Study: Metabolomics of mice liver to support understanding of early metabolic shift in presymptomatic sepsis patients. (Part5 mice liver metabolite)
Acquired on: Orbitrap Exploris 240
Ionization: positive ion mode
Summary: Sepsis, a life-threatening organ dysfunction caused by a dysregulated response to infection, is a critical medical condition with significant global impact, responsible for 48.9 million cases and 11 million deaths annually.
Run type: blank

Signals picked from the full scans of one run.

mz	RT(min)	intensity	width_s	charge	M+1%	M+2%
430.346	8.81	1.2e8	3	1	27	4
87.080	8.81	2.8e7	12	-	-	-
842.659	8.81	2.0e7	3	1	53	18
377.299	8.81	1.4e7	3	1	27	3
435.302	8.81	8.8e6	3	1	24	4
73.065	8.81	7.3e6	105	-	-	-
825.633	8.81	5.7e6	3	1	53	20
847.615	8.81	4.2e6	3	1	54	17
359.288	8.81	3.9e6	3	1	25	-
395.309	8.81	2.8e6	3	1	27	-
358.282	8.81	2.8e6	3	-	-	-
132.958	8.81	2.2e6	455	-	-	-
429.340	8.81	1.2e6	3	-	-	-
213.149	8.81	1.0e6	4	-	-	-
444.362	8.81	9.9e5	3	1	27	-
451.276	8.81	9.5e5	3	1	30	-
467.239	8.81	8.5e5	4	1	27	-
540.269	8.81	7.7e5	3	1	50	-
376.293	8.81	6.1e5	3	-	-	-
786.601	8.81	4.2e5	83	-	-	-
315.301	8.82	1.7e6	4	1	20	-
310.311	8.82	1.3e6	12	1	22	-
783.553	8.82	6.8e5	3	-	-	-
316.321	8.82	6.2e5	3	-	-	-
810.601	8.82	4.9e5	33	-	-	-
257.211	8.83	1.2e6	5	1	15	-
349.259	8.83	6.1e5	4	-	-	-
371.240	8.84	1.8e7	4	1	20	3
331.248	8.84	1.0e7	3	1	20	3
149.023	8.84	4.2e6	2	-	-	-
366.285	8.84	7.2e5	4	-	-	-
387.214	8.84	6.9e5	4	-	-	-
313.143	8.86	8.3e6	3	1	20	2
91.054	8.86	4.0e6	3	1	8	-
335.125	8.86	1.4e6	3	1	19	-
205.086	8.87	5.4e6	4	1	14	-
149.023	8.88	7.9e6	3	1	9	-
279.159	8.88	6.8e6	3	-	-	-
244.227	8.88	5.8e6	3	1	17	-
163.039	8.88	1.7e6	4	1	9	-
265.216	8.88	5.3e5	4	-	-	-
195.102	8.88	4.9e5	4	-	-	-
266.209	8.89	1.2e6	3	1	14	-
269.248	8.89	5.8e5	4	-	-	-
361.222	8.92	1.8e6	3	1	19	-
383.204	8.92	7.8e5	3	-	-	-
259.190	8.93	4.9e6	3	1	16	-
389.112	8.93	1.1e6	3	1	29	19
129.055	8.93	7.0e5	3	-	-	-
223.064	8.93	4.5e5	3	-	-	-
87.080	8.94	2.4e7	3	-	-	-
200.201	8.94	1.2e7	4	1	12	-
222.183	8.94	1.3e6	4	1	11	-
297.082	8.94	8.7e5	3	-	-	-
149.023	8.98	1.6e7	4	1	9	-
205.086	8.98	1.3e7	4	1	12	-
279.159	8.98	1.3e7	4	1	17	2
163.039	8.98	3.8e6	4	1	11	-
301.141	8.98	3.2e6	4	1	18	-
181.049	8.98	4.3e5	4	-	-	-
233.211	8.99	5.0e5	4	-	-	-
185.117	9.01	2.3e6	4	-	-	-
399.235	9.02	6.3e5	4	1	25	-
271.227	9.04	1.4e6	5	1	19	-
285.242	9.04	8.5e5	4	1	20	-
297.204	9.05	2.7e6	4	1	17	-
275.222	9.05	7.2e5	4	-	-	-
257.211	9.06	4.4e6	5	1	16	-
191.086	9.06	1.6e6	3	1	18	-
275.258	9.06	7.9e5	4	-	-	-
292.285	9.06	7.2e5	3	-	-	-
87.080	9.07	2.8e7	17	-	-	-
349.258	9.07	1.4e7	5	1	18	3
366.285	9.07	1.0e7	5	1	19	3
719.491	9.07	7.2e5	3	1	54	-
392.281	9.07	6.7e5	5	-	-	-
371.240	9.08	6.6e7	5	1	20	3
331.248	9.08	4.0e7	4	1	19	2
387.214	9.08	3.5e6	5	1	22	6
380.301	9.08	2.1e6	5	1	21	-
357.245	9.08	4.8e5	5	-	-	-
397.237	9.10	5.7e5	7	-	-	-
321.167	9.12	6.2e5	3	-	-	-
200.201	9.13	1.2e6	5	1	14	-
746.826	9.13	4.9e5	14	-	-	-
416.367	9.14	9.7e5	4	1	27	-
746.773	9.16	5.2e5	10	-	-	-
440.268	9.17	2.5e6	4	1	23	-
336.311	9.18	1.9e6	3	1	19	-
421.223	9.18	1.1e6	3	1	19	-
416.268	9.18	1.0e6	3	-	-	-
247.227	9.18	8.2e5	6	-	-	-
319.284	9.18	8.0e5	5	-	-	-
834.392	9.18	7.2e5	10	-	-	-
459.179	9.18	7.0e5	5	-	-	-
423.241	9.18	5.8e5	4	-	-	-
746.352	9.18	4.8e5	11	-	-	-
443.205	9.19	2.1e6	4	1	22	-
746.721	9.19	5.8e5	11	-	-	-
291.253	9.20	1.1e6	9	1	17	-
709.334	9.20	5.8e5	15	-	-	-
427.267	9.20	5.2e5	5	1	32	-
709.435	9.20	5.2e5	9	1	60	-
747.718	9.20	4.6e5	5	-	-	-
787.982	9.22	9.7e5	8	-	-	-
834.333	9.22	6.4e5	4	-	-	-
308.279	9.22	5.7e5	7	-	-	-
352.306	9.22	5.5e5	7	-	-	-
335.279	9.22	5.4e5	6	-	-	-
834.098	9.22	5.3e5	9	-	-	-
709.135	9.22	4.8e5	6	-	-	-
273.185	9.23	1.3e6	5	1	19	-
709.235	9.23	8.4e5	6	-	-	-
787.816	9.23	7.0e5	7	-	-	-
834.157	9.23	5.9e5	10	-	-	-
787.871	9.24	7.2e5	5	3	79	-
746.668	9.24	6.6e5	10	1	57	-
709.385	9.24	5.8e5	4	-	-	-
834.511	9.24	4.7e5	8	-	-	-
72.081	9.25	5.7e6	69	-	-	-
746.509	9.25	1.1e6	6	-	-	-
746.562	9.25	9.3e5	13	1	34	-
788.038	9.25	8.0e5	14	1	29	-
834.450	9.25	7.2e5	5	-	-	-
787.758	9.25	6.6e5	6	3	189	-
746.404	9.25	6.5e5	4	-	-	-
749.507	9.25	5.3e5	4	-	-	-
297.204	9.26	4.4e7	4	1	16	2
275.222	9.26	1.8e7	4	1	17	2
399.235	9.26	3.6e6	5	1	21	-
571.418	9.26	2.5e6	3	1	32	-
359.243	9.26	2.0e6	5	1	25	-
394.280	9.26	1.4e6	5	1	22	-
292.248	9.26	1.2e6	4	-	-	-
709.285	9.26	9.8e5	7	-	-	-
788.149	9.26	9.3e5	8	-	-	-
746.615	9.26	8.2e5	9	1	33	-
834.215	9.26	7.4e5	14	-	-	-
318.244	9.26	5.1e5	3	-	-	-
886.291	9.26	4.7e5	10	-	-	-
788.313	9.26	4.6e5	6	-	-	-
579.404	9.26	4.4e5	3	-	-	-
746.877	9.26	4.4e5	9	-	-	-
301.218	9.26	4.3e5	4	-	-	-
257.211	9.27	2.5e7	4	1	17	1
460.294	9.27	3.4e6	3	1	24	-
380.337	9.27	3.3e6	4	1	23	-
183.174	9.27	2.3e6	4	1	12	-
313.178	9.27	2.2e6	5	1	14	-
465.249	9.27	1.1e6	4	1	19	-
787.926	9.27	1.0e6	12	-	-	-
746.457	9.27	9.0e5	10	-	-	-
363.311	9.27	8.3e5	3	-	-	-
834.274	9.27	6.9e5	10	-	-	-
886.353	9.27	6.3e5	7	-	-	-
791.034	9.27	6.0e5	5	-	-	-
886.416	9.27	5.5e5	7	-	-	-
385.292	9.27	4.5e5	3	-	-	-
709.085	9.27	4.3e5	5	-	-	-
709.184	9.27	4.3e5	11	-	-	-
101.096	9.28	5.7e6	64	-	-	-
487.231	9.28	1.0e6	4	-	-	-
251.201	9.29	4.0e6	4	1	17	-
268.227	9.29	1.1e6	4	-	-	-
191.179	9.29	9.0e5	4	-	-	-
373.306	9.31	6.8e5	3	-	-	-
424.363	9.35	4.1e6	4	1	26	4
504.320	9.35	3.3e6	4	1	23	-
531.257	9.35	5.9e5	4	-	-	-
429.319	9.35	5.7e5	4	-	-	-
387.274	9.36	5.9e5	9	-	-	-
397.271	9.38	5.9e5	12	1	26	-
87.080	9.40	2.6e7	3	-	-	-
359.316	9.41	3.6e6	11	-	-	-
422.311	9.41	1.8e6	5	1	24	-
405.285	9.41	8.1e5	5	1	24	15
381.298	9.42	6.1e6	11	1	21	-
468.389	9.42	4.6e6	3	1	26	4
427.267	9.42	2.9e6	7	1	19	-
548.346	9.42	1.7e6	4	1	26	7
341.305	9.42	1.2e6	11	1	22	-
376.342	9.45	1.1e6	11	-	-	-
371.327	9.46	1.2e6	4	1	18	-
697.432	9.46	4.4e5	7	2	87	-
675.419	9.47	6.5e5	7	2	73	-
653.406	9.48	8.4e5	6	2	80	-
512.416	9.49	2.8e6	4	1	31	6
631.393	9.49	1.2e6	7	2	66	-
592.373	9.49	1.2e6	4	1	33	-
609.380	9.51	1.4e6	8	2	74	-
587.366	9.52	1.9e6	7	2	64	-
258.243	9.52	1.3e6	6	1	17	-
556.442	9.53	1.5e6	4	1	31	-
247.227	9.54	2.7e6	3	1	14	-
403.233	9.54	2.4e6	3	1	23	-
565.353	9.54	2.3e6	7	2	65	-
636.399	9.54	1.1e6	3	1	35	-
425.215	9.54	9.8e5	4	1	22	-
329.160	9.54	9.2e5	3	1	17	-
543.340	9.55	2.4e6	8	2	61	-
107.070	9.55	1.0e6	5	-	-	-
521.327	9.57	2.4e6	9	2	57	-
499.314	9.58	2.0e6	9	2	59	-
291.253	9.58	9.1e5	5	1	16	-
680.425	9.58	8.5e5	4	1	31	-
600.468	9.58	6.4e5	4	1	33	-
284.331	9.59	5.4e5	7	1	25	-
477.301	9.60	1.6e6	9	2	66	-
936.568	9.60	5.2e5	8	1	53	-
330.337	9.61	5.8e5	4	1	24	-
724.451	9.61	5.3e5	4	1	39	-
325.199	9.62	2.0e6	4	1	19	-
285.206	9.62	1.6e6	4	1	17	-
455.288	9.62	1.1e6	9	2	51	-
892.542	9.62	8.2e5	9	1	52	23
848.515	9.63	1.2e6	9	1	48	14
804.489	9.65	1.3e6	9	1	48	17
422.311	9.65	1.1e6	6	1	26	-
427.267	9.66	2.5e6	5	1	21	-
760.463	9.66	1.4e6	9	1	49	14
405.285	9.66	8.6e5	5	1	25	-
203.128	9.67	1.5e6	4	1	10	-
87.080	9.69	2.8e7	16	-	-	-
287.222	9.69	1.8e7	7	1	17	2
245.175	9.69	5.9e6	4	1	14	-
217.143	9.69	1.5e6	4	1	12	-
716.437	9.69	1.3e6	9	1	43	10
185.117	9.69	9.7e5	5	-	-	-
231.159	9.69	8.1e5	5	-	-	-
397.304	9.69	4.2e5	4	2	36	-
672.411	9.70	1.1e6	9	1	40	13
628.384	9.72	7.7e5	9	1	41	-
111.117	9.73	1.1e7	4	1	8	-
309.204	9.73	1.9e6	7	-	-	-
318.264	9.73	5.9e5	7	-	-	-
199.169	9.74	2.1e7	4	1	13	1
304.248	9.74	6.9e6	4	1	18	-
584.358	9.74	5.5e5	9	1	43	-
372.347	9.74	4.4e5	4	-	-	-
101.096	9.87	5.3e6	6	-	-	-
343.332	9.90	8.0e5	4	1	22	-
73.065	9.95	6.5e6	17	-	-	-
463.131	9.98	8.3e5	4	1	42	25
87.083	9.98	5.6e5	3	-	-	-
101.096	10.01	5.3e6	15	-	-	-
402.358	10.03	2.1e6	4	1	24	-
272.258	10.06	1.3e6	5	1	18	-
72.081	10.15	4.4e6	5	-	-	-
228.232	10.16	9.1e5	5	1	15	-
101.096	10.20	5.2e6	8	-	-	-
299.258	10.20	7.8e5	11	1	18	-
313.274	10.20	4.9e5	11	1	18	-
73.065	10.23	6.4e6	6	-	-	-
261.242	10.26	5.4e5	5	1	17	-
251.047	10.28	7.0e6	4	1	13	1
72.081	10.28	4.6e6	18	-	-	-
363.172	10.28	7.8e5	4	1	22	-
194.115	10.30	4.5e5	7	-	-	-
283.263	10.30	4.2e5	84	-	-	-
73.065	10.31	6.4e6	4	-	-	-
364.342	10.44	5.5e5	5	1	18	-
471.236	10.45	4.8e5	4	1	22	-
101.096	10.51	5.2e6	9	-	-	-
228.232	10.51	4.2e5	6	-	-	-
488.325	10.59	7.7e5	5	1	26	-
408.368	10.59	5.7e5	5	1	27	-
600.468	10.59	5.1e5	5	-	-	-
101.096	10.60	5.1e6	3	-	-	-
379.238	10.60	4.8e5	4	1	29	-
72.081	10.61	4.3e6	12	-	-	-
512.416	10.63	6.5e5	5	1	30	-
172.133	10.64	9.2e5	6	1	9	-
155.107	10.64	5.5e5	6	-	-	-
101.096	10.65	5.1e6	5	-	-	-
194.115	10.65	6.3e5	6	-	-	-
532.351	10.71	7.5e5	5	1	23	-
452.395	10.71	7.2e5	5	1	31	-
661.411	10.80	4.6e5	6	2	92	-
556.442	10.81	5.7e5	5	1	33	-
639.398	10.82	6.0e5	6	2	88	-
496.421	10.83	8.2e5	5	1	27	-
617.385	10.85	6.8e5	6	2	79	-
468.389	10.86	4.8e5	7	1	34	-
595.372	10.87	8.1e5	5	2	79	-
87.080	10.92	2.8e7	11	-	-	-
73.065	10.92	7.0e6	51	-	-	-
573.358	10.92	9.9e5	6	2	68	-
101.096	10.95	5.3e6	5	-	-	-
551.345	10.96	9.5e5	6	2	71	-
399.359	10.96	5.2e5	5	1	25	-
529.332	10.99	8.3e5	6	2	68	-
507.319	11.03	6.7e5	5	2	61	-
688.521	11.03	4.8e5	5	1	36	-
253.214	11.04	6.3e5	5	1	15	-
644.494	11.06	6.1e5	5	1	35	-
87.080	11.08	2.7e7	9	-	-	-
600.468	11.09	8.0e5	5	1	33	-
101.096	11.10	5.3e6	8	-	-	-
413.266	11.10	1.1e6	12	1	27	-
391.284	11.11	2.9e6	11	1	26	4
556.442	11.13	1.0e6	5	1	26	-
512.416	11.15	1.1e6	5	1	29	-
468.390	11.17	1.3e6	5	1	24	-
275.258	11.19	2.1e6	5	1	17	-
698.264	11.19	9.4e5	109	1	33	-
820.500	11.19	4.3e5	6	1	53	-
682.290	11.20	2.1e6	113	-	-	-
654.332	11.20	1.7e6	5	1	36	9
424.363	11.20	1.2e6	5	1	31	7
380.337	11.21	8.4e5	5	1	26	-
319.284	11.22	9.6e5	5	1	19	-
363.311	11.22	6.8e5	5	1	22	-
336.311	11.22	6.1e5	5	1	25	-
776.473	11.22	4.5e5	6	1	62	-
677.335	11.28	1.5e6	111	-	-	-
683.293	11.29	6.3e5	104	-	-	-
72.081	11.31	4.8e6	78	-	-	-
660.308	11.37	9.6e5	100	-	-	-
678.338	11.37	4.8e5	89	-	-	-
101.096	11.43	5.3e6	20	-	-	-
702.536	11.44	4.9e5	8	1	45	-
101.096	11.48	5.4e6	14	-	-	-
658.510	11.48	6.2e5	9	1	42	-
614.484	11.51	7.9e5	8	1	33	-
87.080	11.52	2.7e7	27	-	-	-
73.065	11.52	6.4e6	32	-	-	-
553.407	11.53	5.0e5	25	-	-	-
570.458	11.55	9.1e5	8	1	30	-
526.431	11.56	9.3e5	9	1	32	-
482.405	11.61	8.5e5	9	1	30	-
438.379	11.63	5.8e5	9	-	-	-
255.232	11.65	4.5e5	6	1	23	-
315.253	11.68	4.6e5	7	1	21	-
101.096	11.70	5.1e6	3	-	-	-
371.316	11.74	1.1e6	13	1	26	-
101.096	11.75	5.1e6	6	-	-	-
554.176	11.75	4.9e5	6	1	49	35
658.510	11.79	5.5e5	7	1	37	-
614.484	11.83	6.9e5	7	-	-	-
430.389	11.84	7.5e5	5	1	27	-
101.096	11.85	5.3e6	6	-	-	-
570.458	11.87	7.8e5	8	1	37	-
526.431	11.90	8.7e5	8	1	30	-
482.405	11.94	7.6e5	8	1	31	-
101.096	11.95	5.1e6	4	-	-	-
87.080	12.00	2.6e7	4	-	-	-
101.096	12.01	5.1e6	3	-	-	-
87.080	12.08	2.8e7	13	-	-	-
73.065	12.08	6.9e6	9	-	-	-
256.263	12.18	4.1e6	5	1	17	1
278.245	12.19	8.4e5	5	1	19	-
101.096	12.21	5.1e6	10	-	-	-
101.096	12.31	5.1e6	6	-	-	-
72.081	12.38	4.3e6	24	-	-	-
73.065	12.42	6.2e6	16	-	-	-
101.096	12.45	5.1e6	5	-	-	-
87.080	12.46	2.6e7	14	-	-	-
101.096	12.50	5.2e6	3	-	-	-
72.081	12.54	4.4e6	9	-	-	-
101.096	12.57	5.0e6	4	-	-	-
73.065	12.59	6.3e6	5	-	-	-
87.080	12.66	2.7e7	5	-	-	-
101.096	12.68	5.1e6	7	-	-	-
73.065	12.71	6.4e6	20	-	-	-
101.096	12.74	5.2e6	5	-	-	-
540.447	12.80	4.5e5	12	1	30	-
87.080	12.83	2.7e7	9	-	-	-
101.096	12.83	5.3e6	4	-	-	-
496.421	12.87	4.4e5	13	1	29	-
72.081	12.90	4.6e6	29	-	-	-
282.279	12.92	1.1e6	7	1	20	-
101.096	12.99	5.2e6	14	-	-	-
348.311	13.01	5.6e5	7	1	28	-
353.266	13.02	6.0e6	7	1	20	3
331.284	13.02	3.1e6	7	1	22	2
313.274	13.02	1.6e6	7	1	21	-
369.240	13.03	5.6e5	7	1	25	-
87.080	13.04	2.7e7	4	-	-	-
87.080	13.10	2.6e7	5	-	-	-
87.080	13.12	2.6e7	3	-	-	-
101.096	13.21	5.1e6	11	-	-	-
87.080	13.24	2.4e7	4	-	-	-
72.081	13.24	4.2e6	15	-	-	-
73.065	13.27	6.2e6	5	-	-	-
73.065	13.36	6.2e6	9	-	-	-
72.081	13.44	4.1e6	7	-	-	-
101.096	13.51	5.2e6	25	-	-	-
72.081	13.68	4.2e6	17	-	-	-
73.065	13.73	6.2e6	8	-	-	-
101.096	13.74	5.2e6	8	-	-	-
87.080	13.78	2.5e7	7	-	-	-
101.096	13.89	5.2e6	8	-	-	-
72.081	13.92	4.1e6	13	-	-	-
87.080	13.94	2.7e7	26	-	-	-
73.065	14.06	6.3e6	19	-	-	-
654.259	14.14	5.3e5	49	-	-	-
73.065	14.19	6.2e6	6	-	-	-
73.065	14.26	6.0e6	4	-	-	-
87.082	14.26	5.3e5	4	-	-	-
101.096	14.33	5.0e6	13	-	-	-
72.081	14.40	5.2e6	22	-	-	-
312.326	14.64	2.8e6	16	1	23	3
87.080	14.79	2.6e7	7	-	-	-
73.065	14.79	6.4e6	25	-	-	-
87.080	14.89	2.5e7	3	-	-	-
